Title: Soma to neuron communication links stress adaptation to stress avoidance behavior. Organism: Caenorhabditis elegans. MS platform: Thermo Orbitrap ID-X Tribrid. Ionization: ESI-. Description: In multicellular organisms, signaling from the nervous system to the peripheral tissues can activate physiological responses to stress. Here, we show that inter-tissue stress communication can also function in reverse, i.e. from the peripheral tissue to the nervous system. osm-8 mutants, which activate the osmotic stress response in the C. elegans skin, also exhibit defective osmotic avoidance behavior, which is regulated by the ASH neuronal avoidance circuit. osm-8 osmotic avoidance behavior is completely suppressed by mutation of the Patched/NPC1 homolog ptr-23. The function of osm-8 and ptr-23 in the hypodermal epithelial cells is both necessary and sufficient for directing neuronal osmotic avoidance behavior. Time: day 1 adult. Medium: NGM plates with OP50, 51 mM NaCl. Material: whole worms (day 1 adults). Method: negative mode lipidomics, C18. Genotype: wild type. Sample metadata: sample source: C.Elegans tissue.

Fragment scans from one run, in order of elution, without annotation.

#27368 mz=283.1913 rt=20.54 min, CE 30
(283.1982 9);(283.2642 1000)

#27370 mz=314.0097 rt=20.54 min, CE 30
(59.0138 769);(77.9280 370);(91.0222 1000);(92.0221 475);(141.0556 319);(241.8427 306);(253.9890 351)

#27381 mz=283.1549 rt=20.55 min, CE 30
(283.1983 8);(283.2642 1000)

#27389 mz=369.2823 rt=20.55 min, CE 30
(59.0140 1000);(89.0088 450);(99.0083 811);(124.0453 360);(129.0274 417);(129.8365 366);(142.8567 426);(149.1651 431);(193.9584 445);(239.2097 410);(298.3049 412)

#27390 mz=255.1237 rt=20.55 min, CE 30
(173.0454 1000)

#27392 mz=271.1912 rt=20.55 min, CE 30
(53.0467 451);(59.0138 683);(87.0086 968);(271.1933 1000)

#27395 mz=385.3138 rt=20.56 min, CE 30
(59.0139 490);(62.1402 358);(369.2827 1000);(385.3109 586)

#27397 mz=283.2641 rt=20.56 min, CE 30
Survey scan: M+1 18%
(283.1977 9);(283.2641 1000);(283.3465 8)

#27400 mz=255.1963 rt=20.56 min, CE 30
(255.1625 7);(255.1994 51);(255.2327 1000)

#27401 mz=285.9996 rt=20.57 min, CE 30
(59.0138 1000);(166.0955 96)

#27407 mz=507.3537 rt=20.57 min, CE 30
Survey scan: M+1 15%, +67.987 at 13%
(59.0136 1000);(59.2553 421);(194.4465 482)

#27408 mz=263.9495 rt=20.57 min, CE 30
(59.0135 735);(132.1199 834);(203.9215 1000);(204.9255 857)

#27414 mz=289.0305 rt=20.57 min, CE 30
(59.0138 1000);(60.0173 112);(121.0295 35);(167.8636 24);(186.9643 46);(203.9738 28);(204.9744 92);(228.9765 134)

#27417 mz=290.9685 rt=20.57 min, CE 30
(59.0139 274);(61.9883 1000);(65.9810 89);(121.0287 144);(200.9921 98)

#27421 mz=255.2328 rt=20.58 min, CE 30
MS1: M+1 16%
(173.0450 6);(255.2326 1000)

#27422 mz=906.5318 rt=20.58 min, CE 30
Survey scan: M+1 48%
(241.2185 1000);(376.3736 442);(415.8563 486);(777.0336 469);(825.4875 473)

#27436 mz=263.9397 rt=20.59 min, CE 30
(68.0580 789);(134.1640 908);(183.8799 839);(203.9182 1000)

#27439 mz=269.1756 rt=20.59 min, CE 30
(59.0139 1000);(269.1775 973)

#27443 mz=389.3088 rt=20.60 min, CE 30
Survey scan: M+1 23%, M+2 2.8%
(59.0138 1000);(99.0458 11)

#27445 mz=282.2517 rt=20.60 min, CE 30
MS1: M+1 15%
(66.8841 67);(159.8713 69);(280.3035 62);(282.2520 1000)

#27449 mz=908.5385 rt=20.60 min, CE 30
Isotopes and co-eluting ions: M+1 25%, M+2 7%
(119.7634 690);(144.2360 589);(281.2488 1000);(447.7786 696);(764.1825 717)

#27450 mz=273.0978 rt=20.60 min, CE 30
(59.0138 1000);(63.0939 313);(87.0086 569);(213.0769 479);(273.0999 664)

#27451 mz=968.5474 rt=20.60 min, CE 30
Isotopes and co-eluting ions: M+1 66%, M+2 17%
(112.2670 189);(121.0294 1000);(265.3440 202);(360.0352 168);(687.7042 181)

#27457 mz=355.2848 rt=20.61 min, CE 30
(54.0435 640);(76.8837 500);(112.0932 569);(309.0194 622);(355.2879 1000)

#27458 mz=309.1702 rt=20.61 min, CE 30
(50.3674 582);(98.0251 1000);(121.1802 539);(131.7059 667);(140.1113 598)

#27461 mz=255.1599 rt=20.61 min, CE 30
(173.0455 1000);(255.1625 645)

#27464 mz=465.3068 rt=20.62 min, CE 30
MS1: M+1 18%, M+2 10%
(59.0138 1000);(74.8484 78);(93.5440 78);(130.9394 67);(215.4874 70);(405.2856 437)

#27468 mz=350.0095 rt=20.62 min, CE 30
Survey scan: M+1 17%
(54.9968 159);(59.0139 417);(59.2596 144);(75.8263 147);(80.5704 141);(96.6076 142);(99.2764 145);(100.6930 139);(121.0294 1000)

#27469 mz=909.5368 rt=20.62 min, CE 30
(179.9609 905);(267.2354 909);(400.8306 1000);(419.4230 846);(480.1102 867)

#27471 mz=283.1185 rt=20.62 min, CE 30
(282.2505 14);(283.1970 10);(283.2642 1000)

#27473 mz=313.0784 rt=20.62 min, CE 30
(59.0139 194);(91.0219 1000);(109.0780 79);(154.0651 71);(243.8996 80);(297.0467 88)

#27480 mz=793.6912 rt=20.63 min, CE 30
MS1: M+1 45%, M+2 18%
(132.3631 875);(325.2869 1000);(378.6989 958)

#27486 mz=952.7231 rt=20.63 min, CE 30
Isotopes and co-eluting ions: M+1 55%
(414.4525 1000);(613.4304 957)

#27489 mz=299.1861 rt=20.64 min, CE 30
(59.0139 1000);(187.8782 227);(217.0042 873);(299.1898 691)

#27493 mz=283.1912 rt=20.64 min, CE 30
(201.0260 1000)

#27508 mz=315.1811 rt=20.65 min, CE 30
(59.0138 1000);(71.1047 213);(72.0346 231);(141.1050 272);(315.1839 506)

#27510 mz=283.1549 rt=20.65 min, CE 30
(283.2641 1000)

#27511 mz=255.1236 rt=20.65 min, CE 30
(173.0452 1000);(255.1230 595)

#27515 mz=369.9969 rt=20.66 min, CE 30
(59.0139 1000);(99.0086 406);(153.8362 240);(258.1954 240)

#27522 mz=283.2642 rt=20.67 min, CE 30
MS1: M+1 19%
(283.1976 9);(283.2642 1000);(283.3294 5);(283.3463 7)

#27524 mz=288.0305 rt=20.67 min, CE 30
(59.0138 1000);(185.9622 56);(203.9731 116);(227.9731 167);(228.9807 40)

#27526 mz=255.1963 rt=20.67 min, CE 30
(173.0458 148);(255.1984 1000)

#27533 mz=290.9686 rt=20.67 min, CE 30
(59.0138 281);(61.9882 1000);(91.9311 114);(120.0305 107);(127.0016 148);(141.0161 111)

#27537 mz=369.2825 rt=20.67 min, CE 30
(59.0138 410);(99.0562 221);(121.0303 230);(268.6993 206);(369.2821 1000)

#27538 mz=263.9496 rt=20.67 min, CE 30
(51.1135 957);(59.0142 1000);(60.3648 873);(70.8128 896);(78.2058 941);(203.9235 961);(252.8496 943)

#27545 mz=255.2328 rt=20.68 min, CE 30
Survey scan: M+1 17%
(173.0457 7);(255.2327 1000)

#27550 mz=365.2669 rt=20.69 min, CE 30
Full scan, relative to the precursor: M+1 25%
(72.9556 109);(283.2644 1000);(309.0015 108);(329.3443 92);(365.2712 137)

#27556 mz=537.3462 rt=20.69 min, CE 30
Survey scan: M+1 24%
(59.0139 1000);(101.9480 283);(118.9072 275);(169.1300 274);(207.0359 274);(237.1295 256);(477.3236 643)

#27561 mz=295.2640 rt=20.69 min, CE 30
(62.0735 128);(295.2648 1000)

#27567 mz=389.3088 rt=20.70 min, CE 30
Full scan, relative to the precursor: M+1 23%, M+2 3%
(59.0138 1000);(71.0879 11);(208.9034 14);(329.1643 12)

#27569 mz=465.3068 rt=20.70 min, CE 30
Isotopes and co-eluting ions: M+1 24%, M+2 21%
(59.0138 1000);(108.9716 91);(115.8612 77);(405.2854 457)

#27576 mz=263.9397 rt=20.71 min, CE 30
(95.9219 850);(135.0062 777);(137.1123 728);(190.9937 769);(216.1862 1000);(244.0001 793);(260.7935 812)

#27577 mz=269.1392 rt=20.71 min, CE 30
(225.1860 1000)

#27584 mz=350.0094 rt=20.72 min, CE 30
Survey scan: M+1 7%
(55.2570 151);(59.0139 225);(62.6796 147);(121.0291 1000);(140.1094 142)

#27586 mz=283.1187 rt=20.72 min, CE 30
(282.2516 17);(283.2641 1000)

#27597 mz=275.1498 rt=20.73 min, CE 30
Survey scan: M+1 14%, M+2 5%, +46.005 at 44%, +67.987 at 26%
(59.0138 1000);(78.9535 613);(235.0798 591)

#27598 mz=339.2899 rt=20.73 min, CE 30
(60.3208 152);(305.1896 158);(339.2883 1000)

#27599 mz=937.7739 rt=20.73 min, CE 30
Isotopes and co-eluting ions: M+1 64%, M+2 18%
(148.1742 1000);(154.0798 980);(469.0517 912)

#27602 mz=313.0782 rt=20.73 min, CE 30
(59.0139 234);(91.0219 1000);(135.8832 98);(171.1493 99)

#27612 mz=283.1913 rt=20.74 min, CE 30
(283.2641 1000)

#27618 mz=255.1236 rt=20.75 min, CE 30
(255.1227 7);(255.1987 63);(255.2327 1000);(255.2590 19)

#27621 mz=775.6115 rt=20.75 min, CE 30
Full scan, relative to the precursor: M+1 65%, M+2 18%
(110.8844 108);(622.7670 101);(636.8589 107);(715.5925 1000);(716.5936 196)

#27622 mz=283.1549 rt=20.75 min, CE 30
(283.1574 5);(283.2641 1000);(283.3441 6)

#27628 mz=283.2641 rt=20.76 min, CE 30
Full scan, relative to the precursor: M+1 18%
(283.1976 9);(283.2642 1000);(283.3466 7)

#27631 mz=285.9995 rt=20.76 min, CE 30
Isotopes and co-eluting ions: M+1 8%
(59.0137 1000);(225.9776 118)

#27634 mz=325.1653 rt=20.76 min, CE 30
(50.2609 323);(55.6473 320);(57.3144 308);(62.5434 313);(63.2115 404);(142.4942 362);(325.1682 1000)

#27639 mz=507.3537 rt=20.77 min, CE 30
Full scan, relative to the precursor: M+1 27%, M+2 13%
(59.0137 1000);(247.1427 190);(317.9525 241);(337.8645 184)

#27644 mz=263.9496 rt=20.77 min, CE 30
(52.1248 1000);(60.6221 855);(177.9263 904);(185.7088 841)

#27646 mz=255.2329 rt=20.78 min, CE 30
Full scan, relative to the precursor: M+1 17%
(173.0461 8);(255.2326 1000)

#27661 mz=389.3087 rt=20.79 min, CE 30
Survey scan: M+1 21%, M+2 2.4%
(59.0138 1000);(88.6437 13);(97.2372 13);(118.4453 13);(293.3569 12);(340.6058 12);(360.9885 11)

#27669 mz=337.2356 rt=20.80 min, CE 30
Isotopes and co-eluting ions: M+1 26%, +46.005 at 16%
(57.9522 140);(177.0198 161);(242.9505 139);(255.2332 1000)

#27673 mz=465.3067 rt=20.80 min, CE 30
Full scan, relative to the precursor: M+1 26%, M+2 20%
(53.0416 106);(59.0137 1000);(405.2272 156);(405.2810 629)

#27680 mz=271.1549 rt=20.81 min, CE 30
(206.0315 1000)

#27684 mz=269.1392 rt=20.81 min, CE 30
(111.9466 1000)

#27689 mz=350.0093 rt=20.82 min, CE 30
(51.0331 135);(59.0139 259);(62.3160 136);(121.0297 1000)

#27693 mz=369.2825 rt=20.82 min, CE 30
(52.5361 241);(59.0139 664);(112.4591 253);(369.2850 1000)

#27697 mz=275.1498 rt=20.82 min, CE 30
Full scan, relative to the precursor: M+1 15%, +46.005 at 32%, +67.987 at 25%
(59.0138 611);(84.9522 327);(237.2533 351);(275.1520 1000)

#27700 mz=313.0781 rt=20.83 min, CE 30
(59.0138 356);(91.0218 1000);(200.9385 148);(228.1698 134)

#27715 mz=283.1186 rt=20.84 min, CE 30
(282.2527 14);(283.2640 1000)

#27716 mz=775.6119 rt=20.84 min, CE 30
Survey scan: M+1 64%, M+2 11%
(89.1039 110);(96.9198 95);(121.9103 103);(355.6888 103);(605.2321 104);(715.5905 1000);(716.5944 143)

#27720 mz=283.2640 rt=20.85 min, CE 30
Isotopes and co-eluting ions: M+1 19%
(201.0254 6);(283.2641 1000)

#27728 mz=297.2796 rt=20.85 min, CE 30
(219.5108 256);(297.2810 1000)

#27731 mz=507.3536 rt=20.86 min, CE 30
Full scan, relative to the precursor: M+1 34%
(59.0139 1000);(62.3687 235);(66.3175 231);(72.7971 249);(125.9178 255);(430.0025 253)

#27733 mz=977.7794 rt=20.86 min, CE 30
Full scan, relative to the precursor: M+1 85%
(132.4266 786);(137.3217 922);(192.6111 1000);(387.0741 865);(729.3058 905)

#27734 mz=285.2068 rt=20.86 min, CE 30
(59.0137 1000);(285.2081 330)

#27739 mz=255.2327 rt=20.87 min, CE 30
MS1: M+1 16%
(173.0455 7);(255.2326 1000)

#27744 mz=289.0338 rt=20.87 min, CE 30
(59.0138 1000);(60.0171 140);(186.9635 46);(203.9746 33);(204.9741 64);(227.9717 28);(228.9759 94)

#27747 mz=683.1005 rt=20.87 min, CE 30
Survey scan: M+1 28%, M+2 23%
(108.8230 917);(154.0448 874);(241.1197 1000)

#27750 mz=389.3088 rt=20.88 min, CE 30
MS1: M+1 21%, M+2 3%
(52.4218 15);(55.3336 15);(58.0779 15);(59.0138 1000);(60.5967 17);(70.8227 15);(77.3087 13);(77.4148 13);(83.4439 15);(85.6464 14);(89.1936 14);(128.4201 14);(214.6557 15)

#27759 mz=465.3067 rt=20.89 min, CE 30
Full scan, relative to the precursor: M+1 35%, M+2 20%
(59.0138 1000);(281.8601 101);(292.1592 112);(405.2877 386)

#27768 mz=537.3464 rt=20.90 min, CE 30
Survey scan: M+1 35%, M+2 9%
(59.0140 1000);(72.0285 494);(78.1119 458);(147.0196 567);(224.8476 599);(477.3254 998)
